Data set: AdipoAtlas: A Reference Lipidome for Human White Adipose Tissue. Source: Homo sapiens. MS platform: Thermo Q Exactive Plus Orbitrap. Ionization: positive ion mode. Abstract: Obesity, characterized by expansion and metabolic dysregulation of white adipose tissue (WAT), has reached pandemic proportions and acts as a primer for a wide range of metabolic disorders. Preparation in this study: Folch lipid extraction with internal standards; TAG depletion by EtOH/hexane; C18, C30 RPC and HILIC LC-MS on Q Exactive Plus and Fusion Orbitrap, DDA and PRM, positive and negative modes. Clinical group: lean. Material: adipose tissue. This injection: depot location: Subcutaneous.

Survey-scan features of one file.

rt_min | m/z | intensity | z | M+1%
13.12 | 223.096 | 8.0e5 | - | -
13.13 | 405.303 | 6.9e5 | 1 | 26
13.14 | 772.541 | 8.1e5 | 2 | 85
13.15 | 100.076 | 5.9e6 | - | -
13.20 | 750.528 | 7.6e5 | 2 | 84
13.20 | 473.360 | 6.6e5 | - | -
13.21 | 159.011 | 1.3e6 | - | -
13.21 | 125.986 | 1.0e6 | - | -
13.21 | 352.357 | 9.8e5 | 1 | 28
13.22 | 164.013 | 8.7e5 | - | -
13.24 | 141.000 | 3.8e6 | - | -
13.24 | 214.095 | 1.2e6 | - | -
13.26 | 159.011 | 1.3e6 | - | -
13.28 | 146.980 | 4.6e6 | - | -
13.30 | 103.956 | 1.3e6 | - | -
13.30 | 223.096 | 8.0e5 | - | -
13.31 | 383.331 | 6.6e5 | - | -
13.31 | 683.468 | 6.5e5 | - | -
13.32 | 141.000 | 3.9e6 | - | -
13.32 | 114.092 | 1.4e6 | - | -
13.34 | 626.499 | 1.7e6 | 1 | 49
13.34 | 682.465 | 1.7e6 | - | -
13.34 | 125.986 | 1.1e6 | - | -
13.34 | 728.515 | 6.4e5 | 2 | 95
13.35 | 492.441 | 8.9e5 | 1 | 39
13.35 | 160.023 | 5.6e5 | - | -
13.36 | 214.084 | 1.3e6 | - | -
13.36 | 215.089 | 1.2e6 | 1 | 10
13.37 | 223.096 | 7.6e5 | - | -
13.38 | 146.980 | 4.7e6 | - | -
13.38 | 165.091 | 7.3e5 | 1 | 14
13.40 | 103.956 | 1.5e6 | - | -
13.40 | 159.011 | 1.4e6 | - | -
13.40 | 485.339 | 1.4e6 | 1 | 30
13.40 | 463.378 | 8.4e5 | 1 | 36
13.40 | 141.000 | 4.1e6 | 1 | 9
13.41 | 105.954 | 7.4e5 | - | -
13.42 | 223.096 | 8.9e5 | - | -
13.44 | 141.000 | 3.9e6 | - | -
13.44 | 214.085 | 1.2e6 | - | -
13.46 | 125.986 | 1.1e6 | - | -
13.46 | 431.352 | 6.9e5 | - | -
13.47 | 706.502 | 6.1e5 | 2 | 72
13.48 | 159.011 | 1.2e6 | - | -
13.49 | 214.084 | 1.1e6 | - | -
13.51 | 146.980 | 4.9e6 | - | -
13.52 | 100.076 | 5.9e6 | - | -
13.52 | 159.011 | 1.2e6 | - | -
13.55 | 670.467 | 9.8e5 | 1 | 56
13.55 | 448.386 | 7.9e5 | - | -
13.55 | 447.347 | 5.4e5 | - | -
13.56 | 214.084 | 1.2e6 | - | -
13.57 | 149.023 | 1.8e6 | - | -
13.57 | 159.011 | 1.3e6 | - | -
13.57 | 216.923 | 8.8e5 | - | -
13.58 | 141.000 | 3.7e6 | - | -
13.58 | 511.424 | 7.1e5 | - | -
13.59 | 447.383 | 2.4e6 | - | -
13.59 | 103.956 | 1.5e6 | - | -
13.60 | 177.055 | 1.7e6 | - | -
13.60 | 214.085 | 1.0e6 | - | -
13.60 | 489.441 | 1.5e6 | 1 | 35
13.60 | 356.909 | 6.6e5 | - | -
13.61 | 696.483 | 7.0e5 | 1 | 47
13.62 | 158.964 | 7.4e5 | - | -
13.65 | 159.011 | 1.4e6 | - | -
13.67 | 419.319 | 1.7e6 | 1 | 26
13.67 | 441.301 | 7.8e5 | 1 | 24
13.68 | 125.986 | 1.0e6 | - | -
13.69 | 214.095 | 1.3e6 | 1 | 8
13.69 | 223.096 | 9.4e5 | - | -
13.70 | 164.921 | 8.6e5 | - | -
13.71 | 146.980 | 4.6e6 | - | -
13.71 | 141.000 | 3.8e6 | - | -
13.72 | 164.013 | 1.0e6 | - | -
13.73 | 146.980 | 4.5e6 | - | -
13.76 | 223.096 | 8.2e5 | - | -
13.79 | 445.367 | 6.1e5 | - | -
13.80 | 214.084 | 1.3e6 | - | -
13.81 | 433.365 | 8.3e5 | - | -
13.85 | 411.383 | 7.6e5 | - | -
13.85 | 223.096 | 7.2e5 | - | -
13.86 | 220.934 | 1.2e6 | - | -
13.88 | 159.011 | 1.4e6 | - | -
13.90 | 288.922 | 1.8e6 | - | -
13.92 | 226.951 | 2.8e6 | - | -
13.92 | 177.055 | 1.7e6 | - | -
13.92 | 425.339 | 9.5e5 | 1 | 32
13.95 | 223.096 | 8.5e5 | - | -
13.95 | 421.365 | 7.0e5 | 1 | 31
13.97 | 159.011 | 1.4e6 | - | -
13.98 | 146.980 | 4.6e6 | - | -
13.98 | 223.096 | 8.6e5 | - | -
13.98 | 424.897 | 5.6e5 | - | -
13.99 | 141.000 | 3.9e6 | - | -
13.99 | 505.459 | 5.0e5 | - | -
14.00 | 214.085 | 1.1e6 | - | -
14.02 | 214.095 | 1.1e6 | - | -
14.05 | 214.084 | 1.2e6 | - | -
14.06 | 177.055 | 1.7e6 | - | -
14.06 | 505.386 | 1.2e6 | 1 | 29
14.08 | 103.956 | 1.3e6 | - | -
14.08 | 214.085 | 9.9e5 | - | -
14.09 | 223.096 | 8.9e5 | - | -
14.11 | 395.331 | 1.4e6 | 1 | 33
14.11 | 587.431 | 5.9e5 | 2 | 64
14.11 | 159.011 | 1.4e6 | - | -
14.14 | 388.355 | 2.0e6 | 1 | 28
14.14 | 404.329 | 5.6e5 | 1 | 36
14.15 | 419.352 | 1.6e6 | 1 | 33
14.15 | 223.096 | 9.2e5 | - | -
14.15 | 503.350 | 7.2e5 | 1 | 33
14.15 | 401.341 | 6.6e5 | - | -
14.15 | 362.926 | 5.0e5 | - | -
14.16 | 102.092 | 4.4e6 | - | -
14.18 | 487.376 | 3.0e6 | 1 | 30
14.19 | 149.023 | 1.8e6 | - | -
14.20 | 146.980 | 4.6e6 | - | -
14.20 | 214.095 | 9.4e5 | - | -
14.23 | 214.084 | 1.3e6 | - | -
14.23 | 521.381 | 7.9e5 | 1 | 30
14.26 | 159.011 | 1.5e6 | - | -
14.26 | 516.426 | 9.6e5 | - | -
14.30 | 146.980 | 4.4e6 | - | -
14.30 | 103.956 | 1.3e6 | - | -
14.31 | 100.076 | 5.9e6 | - | -
14.33 | 223.096 | 9.2e5 | - | -
14.33 | 448.386 | 5.0e5 | - | -
14.34 | 159.011 | 1.4e6 | - | -
14.36 | 214.095 | 1.2e6 | - | -
14.36 | 141.000 | 4.0e6 | - | -
14.37 | 447.383 | 1.6e6 | - | -
14.38 | 985.887 | 4.1e6 | 1 | 63
14.38 | 521.416 | 1.3e6 | 1 | 15
14.40 | 341.361 | 4.4e6 | 1 | 12
14.40 | 146.980 | 4.4e6 | - | -
14.41 | 520.413 | 3.5e6 | - | -
14.41 | 114.092 | 1.4e6 | - | -
14.41 | 484.463 | 1.3e6 | 1 | 14
14.41 | 987.894 | 8.7e5 | 1 | 29
14.43 | 214.084 | 1.2e6 | - | -
14.45 | 223.096 | 1.0e6 | - | -
14.46 | 158.964 | 7.8e5 | - | -
14.47 | 214.084 | 1.1e6 | - | -
14.49 | 125.986 | 9.1e5 | - | -
14.50 | 462.361 | 8.8e5 | - | -
14.50 | 164.921 | 7.0e5 | - | -
14.51 | 141.000 | 3.9e6 | - | -
14.51 | 103.956 | 1.4e6 | - | -
14.51 | 223.096 | 9.0e5 | - | -
14.52 | 146.980 | 4.5e6 | - | -
14.52 | 177.055 | 1.9e6 | - | -
14.52 | 160.023 | 6.5e5 | - | -
14.53 | 149.023 | 1.7e6 | - | -
14.54 | 103.956 | 1.3e6 | - | -
14.55 | 428.365 | 1.5e6 | - | -
14.55 | 159.030 | 8.8e5 | - | -
14.55 | 214.084 | 1.1e6 | - | -
14.58 | 146.980 | 4.4e6 | - | -
14.59 | 164.013 | 1.0e6 | - | -
14.61 | 223.096 | 8.0e5 | - | -
14.61 | 450.347 | 6.1e5 | - | -
14.62 | 165.091 | 5.5e5 | - | -
14.64 | 765.512 | 8.6e5 | 1 | 47
14.65 | 697.525 | 3.8e6 | 1 | 38
14.65 | 383.331 | 2.1e6 | 1 | 28
14.65 | 177.055 | 1.7e6 | - | -
14.65 | 184.073 | 1.0e6 | 1 | 5
14.66 | 223.096 | 8.9e5 | - | -
14.67 | 141.000 | 3.9e6 | - | -
14.67 | 103.956 | 1.4e6 | - | -
14.68 | 214.095 | 9.4e5 | - | -
14.68 | 149.023 | 1.7e6 | - | -
14.69 | 159.011 | 1.4e6 | - | -
14.70 | 226.951 | 2.3e6 | - | -
14.70 | 103.956 | 1.3e6 | - | -
14.71 | 220.935 | 8.6e5 | - | -
14.72 | 223.096 | 9.0e5 | - | -
14.75 | 105.954 | 5.1e5 | - | -
14.77 | 102.092 | 3.0e6 | - | -
14.77 | 184.073 | 1.1e6 | - | -
14.77 | 678.506 | 8.5e5 | 1 | 41
14.78 | 177.055 | 1.9e6 | - | -
14.79 | 214.095 | 1.1e6 | - | -
14.80 | 141.000 | 3.8e6 | - | -
14.81 | 159.030 | 7.5e5 | - | -
14.81 | 215.089 | 1.3e6 | - | -
14.81 | 214.084 | 1.2e6 | - | -
14.82 | 103.956 | 1.3e6 | - | -
14.84 | 159.011 | 1.5e6 | - | -
14.86 | 105.954 | 6.0e5 | - | -
14.87 | 723.541 | 4.8e6 | 1 | 42
14.87 | 409.310 | 4.2e6 | 1 | 28
14.87 | 146.980 | 4.2e6 | - | -
14.87 | 184.073 | 1.2e6 | 1 | 6
14.87 | 791.528 | 1.1e6 | 1 | 43
14.87 | 557.418 | 5.1e5 | - | -
14.90 | 214.095 | 1.1e6 | - | -
14.90 | 223.096 | 9.3e5 | - | -
14.91 | 214.085 | 1.5e6 | - | -
